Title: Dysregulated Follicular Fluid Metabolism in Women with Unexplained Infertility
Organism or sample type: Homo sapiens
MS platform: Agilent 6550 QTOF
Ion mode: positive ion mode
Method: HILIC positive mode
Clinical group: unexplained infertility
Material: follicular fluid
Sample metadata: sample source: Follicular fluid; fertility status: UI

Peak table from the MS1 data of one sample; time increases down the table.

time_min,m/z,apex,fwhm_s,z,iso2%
7.24,340.188,4.2e3,18,-,-
7.24,609.368,4.2e3,22,-,-
7.24,187.142,4.1e3,22,-,-
7.24,174.121,4.1e3,30,-,-
7.24,538.330,4.0e3,22,-,-
7.24,480.246,4.0e3,18,-,-
7.24,381.212,3.9e3,22,-,-
7.24,223.109,3.8e3,15,-,-
7.24,465.279,3.8e3,22,-,-
7.24,512.292,3.7e3,22,-,-
7.24,112.084,3.7e3,22,-,-
7.24,639.380,3.7e3,22,-,-
7.24,455.115,3.7e3,17,-,-
7.24,596.341,3.7e3,22,-,-
7.24,295.130,3.7e3,22,-,-
7.24,623.383,3.5e3,22,-,-
7.24,455.295,3.5e3,22,-,-
7.24,246.181,3.5e3,18,-,-
7.24,507.292,3.4e3,22,-,-
7.24,482.261,3.3e3,22,-,-
7.24,536.317,3.3e3,22,-,-
7.24,311.161,3.3e3,45,-,-
7.24,192.073,3.3e3,15,-,-
7.24,247.108,3.3e3,18,-,-
7.24,637.368,3.2e3,22,-,-
7.24,437.240,3.2e3,18,-,-
7.24,158.062,3.2e3,17,-,-
7.24,680.406,3.1e3,22,-,-
7.24,289.120,3.1e3,22,-,-
7.24,224.129,3.1e3,37,-,-
7.24,419.192,3.1e3,22,-,-
7.24,739.443,3.1e3,17,-,-
7.24,539.282,3.0e3,22,-,-
7.24,150.126,3.0e3,30,-,-
7.24,696.406,3.0e3,22,-,-
7.24,594.324,3.0e3,22,-,-
7.24,157.142,2.9e3,18,-,-
7.24,611.382,2.9e3,22,-,-
7.24,433.209,2.9e3,22,-,-
7.24,651.382,2.8e3,22,-,-
7.24,608.343,2.8e3,22,-,-
7.24,537.531,2.8e3,22,-,-
7.24,115.085,2.8e3,18,-,-
7.24,346.140,2.8e3,22,-,-
7.24,425.256,2.8e3,18,-,-
7.24,492.244,2.7e3,22,-,-
7.24,384.230,2.7e3,34,-,-
7.24,550.331,2.7e3,22,-,-
7.24,332.160,2.7e3,52,-,-
7.24,218.083,2.7e3,13,-,-
7.24,496.294,2.6e3,18,-,-
7.24,653.363,2.6e3,22,-,-
7.24,479.295,2.6e3,18,-,-
7.24,682.421,2.5e3,17,-,-
7.24,565.303,2.5e3,22,-,-
7.24,564.313,2.5e3,22,-,-
7.24,177.058,2.5e3,13,-,-
7.24,467.283,2.5e3,13,-,-
7.24,505.277,2.4e3,22,-,-
7.24,388.147,2.4e3,18,-,-
7.24,435.226,2.4e3,34,-,-
7.24,694.420,2.4e3,17,-,-
7.24,496.242,2.4e3,13,-,-
7.24,477.280,2.4e3,18,-,-
7.24,308.214,2.4e3,15,-,-
7.24,371.215,2.4e3,18,-,-
7.24,410.240,2.4e3,22,-,-
7.24,567.327,2.3e3,18,-,-
7.24,478.266,2.3e3,18,-,-
7.24,565.562,2.3e3,13,-,-
7.24,621.370,2.3e3,17,-,-
7.24,330.145,2.2e3,17,-,-
7.24,159.111,2.2e3,13,-,-
7.24,578.329,2.2e3,22,-,-
7.24,753.459,2.2e3,17,-,-
7.24,553.299,2.1e3,13,-,-
7.24,360.155,2.1e3,17,-,-
7.24,711.444,2.1e3,17,-,-
7.24,481.273,2.1e3,15,-,-
7.24,462.271,2.1e3,22,-,-
7.24,551.283,2.1e3,17,-,-
7.24,723.445,2.0e3,17,-,-
7.24,667.378,1.9e3,17,-,-
7.24,101.106,1.9e3,15,-,-
7.24,478.231,1.9e3,13,-,-
7.24,367.201,1.9e3,22,-,-
7.24,722.418,1.9e3,17,-,-
7.24,419.226,1.9e3,22,-,-
7.24,422.210,1.8e3,15,-,-
7.24,533.270,1.8e3,22,-,-
7.24,311.196,1.8e3,22,-,-
7.24,548.316,1.7e3,17,-,-
7.24,765.458,1.7e3,13,-,-
7.24,254.145,1.7e3,17,-,-
7.24,427.266,1.7e3,18,-,-
7.24,210.132,1.7e3,22,-,-
7.24,564.348,1.5e3,15,-,-
7.24,490.268,1.5e3,13,-,-
7.24,271.100,1.4e3,18,-,-
7.24,563.282,1.3e3,17,-,-
7.30,253.120,7.1e3,13,-,-
7.30,240.124,7.1e3,22,-,-
7.30,229.116,6.9e3,17,-,-
7.30,159.046,6.9e3,22,-,-
7.30,176.072,5.4e3,22,-,-
7.30,128.070,3.7e3,13,-,-
7.30,552.347,3.6e3,22,-,-
7.30,362.171,3.0e3,22,-,-
7.30,376.149,2.9e3,17,-,-
7.30,394.243,2.9e3,18,-,-
7.30,640.406,2.8e3,13,-,-
7.30,409.242,2.7e3,22,-,-
7.30,339.197,2.5e3,18,-,-
7.30,498.309,2.2e3,22,-,-
7.30,607.355,2.2e3,17,-,-
7.30,406.244,2.1e3,22,-,-
7.30,751.445,1.9e3,17,-,-
7.30,307.165,1.9e3,13,-,-
7.30,490.229,1.9e3,17,-,-
7.30,394.210,1.9e3,18,-,-
7.30,498.336,1.8e3,13,-,-
7.30,782.484,1.7e3,13,-,-
7.30,524.314,1.6e3,13,-,-
7.30,810.485,1.6e3,17,-,-
7.30,590.330,1.6e3,13,-,-
7.35,153.064,7.5e3,17,-,-
7.41,247.138,8.6e3,11,-,-
7.41,323.179,4.7e3,28,-,-
7.48,312.195,2.3e3,20,-,-
7.52,623.306,3.4e3,9,-,-
7.62,954.896,4.1e3,12,-,-
7.66,726.282,5.8e3,15,2,-
7.67,964.385,5.7e3,12,2,-
7.67,607.234,4.8e3,15,2,-
7.72,991.349,6.6e3,18,-,-
7.72,488.185,4.6e3,18,2,-
7.72,489.186,2.2e3,12,-,-
7.77,407.234,8.2e3,12,-,-
7.77,166.052,6.4e3,31,-,-
7.77,164.036,4.8e3,27,-,-
7.77,582.228,4.1e3,12,-,-
7.77,143.116,3.6e3,71,-,-
7.77,312.192,2.7e3,19,-,-
7.77,141.137,2.3e3,21,-,-
7.83,463.185,7.9e3,13,-,-
7.83,415.212,7.5e3,13,-,-
7.83,161.127,7.2e3,17,-,-
7.83,440.249,7.0e3,20,-,-
7.83,373.185,7.0e3,12,-,-
7.83,611.282,6.9e3,12,-,-
7.83,447.190,6.9e3,12,-,-
7.83,299.041,6.7e3,20,-,-
7.83,308.161,5.8e3,20,-,-
7.83,303.164,5.7e3,9,-,-
7.83,203.147,5.5e3,16,-,-
7.83,427.228,5.2e3,17,-,-
7.83,189.157,4.7e3,20,-,-
7.83,452.249,4.5e3,16,-,-
7.83,324.191,4.4e3,27,-,-
7.83,198.083,4.3e3,13,-,-
7.83,395.228,4.2e3,20,-,-
7.83,322.176,3.8e3,30,-,-
7.83,511.287,3.8e3,13,-,-
7.83,483.291,3.7e3,13,-,-
7.83,412.254,3.6e3,13,-,-
7.83,575.267,3.6e3,12,-,-
7.83,383.228,3.4e3,20,-,-
7.83,424.254,3.3e3,13,-,-
7.83,466.266,3.0e3,16,-,-
7.83,454.265,2.9e3,16,-,-
7.83,495.290,2.9e3,16,-,-
7.83,379.198,2.9e3,27,-,-
7.83,340.190,2.7e3,16,-,-
7.83,494.261,2.7e3,19,-,-
7.83,112.098,2.7e3,21,-,-
7.83,554.327,2.6e3,13,-,-
7.83,523.286,2.5e3,16,-,-
7.83,422.240,2.5e3,16,-,-
7.83,411.222,2.4e3,16,-,-
7.83,381.211,2.2e3,16,-,-
7.83,566.327,2.2e3,16,-,-
7.83,525.302,2.1e3,16,-,-
7.83,509.306,1.9e3,16,-,-
7.83,539.283,1.5e3,13,-,-
7.88,338.171,7.8e3,27,-,-
7.88,305.111,7.6e3,16,-,-
7.88,333.106,6.9e3,27,-,-
7.88,326.171,6.6e3,23,-,-
7.88,339.202,6.5e3,20,-,-
7.88,209.093,6.2e3,27,-,-
7.88,487.171,6.2e3,13,-,-
7.88,397.207,5.5e3,23,-,-
7.88,409.206,5.0e3,20,-,-
7.88,483.151,4.0e3,13,-,-
7.88,246.131,3.4e3,34,-,-
7.88,109.075,3.2e3,31,-,-
7.88,113.070,2.9e3,38,-,-
7.88,341.025,2.7e3,13,-,-
7.88,393.214,2.4e3,23,-,-
7.88,341.217,2.4e3,13,-,-
